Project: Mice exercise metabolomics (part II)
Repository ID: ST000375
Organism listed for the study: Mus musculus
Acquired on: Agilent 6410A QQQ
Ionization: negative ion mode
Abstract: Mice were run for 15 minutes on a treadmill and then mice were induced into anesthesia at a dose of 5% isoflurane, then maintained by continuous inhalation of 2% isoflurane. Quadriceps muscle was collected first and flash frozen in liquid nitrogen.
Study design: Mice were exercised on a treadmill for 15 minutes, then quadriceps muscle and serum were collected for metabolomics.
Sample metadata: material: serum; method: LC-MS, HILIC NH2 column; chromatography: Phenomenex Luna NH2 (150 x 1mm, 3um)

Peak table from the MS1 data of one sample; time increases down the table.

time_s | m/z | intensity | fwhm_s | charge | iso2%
184 | 430.974 | 1.1e3 | 29 | - | -
184 | 339.034 | 9.8e2 | 45 | - | -
184 | 425.256 | 9.0e2 | 7 | - | -
184 | 329.921 | 7.1e2 | 20 | - | -
184 | 158.061 | 6.8e2 | 7 | - | -
185 | 337.206 | 2.2e3 | 8 | - | -
185 | 381.230 | 1.3e3 | 8 | - | -
186 | 257.925 | 1.0e3 | 40 | - | -
186 | 377.236 | 1.0e3 | 7 | - | -
186 | 209.934 | 8.3e2 | 37 | - | -
187 | 380.974 | 9.8e2 | 11 | - | -
187 | 331.919 | 7.6e2 | 13 | - | -
188 | 194.906 | 1.2e3 | 67 | - | -
188 | 271.159 | 1.0e3 | 17 | - | -
188 | 367.212 | 9.6e2 | 7 | - | -
189 | 444.973 | 1.5e3 | 15 | - | -
189 | 194.989 | 8.3e2 | 5 | - | -
189 | 244.987 | 6.7e2 | 5 | - | -
189 | 330.082 | 6.7e2 | 36 | - | -
190 | 353.202 | 1.0e3 | 4 | - | -
191 | 395.389 | 1.3e3 | 10 | - | -
192 | 208.072 | 2.0e3 | 270 | - | -
192 | 309.175 | 1.5e3 | 6 | - | -
193 | 349.206 | 2.1e3 | 8 | 1 | 19
193 | 381.373 | 1.3e3 | 10 | 1 | -
193 | 383.352 | 7.6e2 | 8 | - | -
194 | 250.145 | 1.6e3 | 6 | - | -
194 | 394.975 | 1.0e3 | 20 | - | -
195 | 279.163 | 1.7e3 | 9 | - | -
195 | 235.182 | 1.3e3 | 131 | - | -
195 | 314.906 | 1.1e3 | 65 | - | -
195 | 271.084 | 8.5e2 | 13 | - | -
195 | 259.921 | 7.8e2 | 32 | - | -
197 | 241.219 | 8.9e2 | 14 | - | -
197 | 425.366 | 7.0e2 | 9 | - | -
199 | 276.935 | 8.2e2 | 7 | - | -
199 | 210.071 | 7.8e2 | 7 | - | -
199 | 535.258 | 6.7e2 | 8 | - | -
199 | 262.060 | 6.5e2 | 16 | - | -
200 | 225.080 | 8.8e2 | 32 | - | -
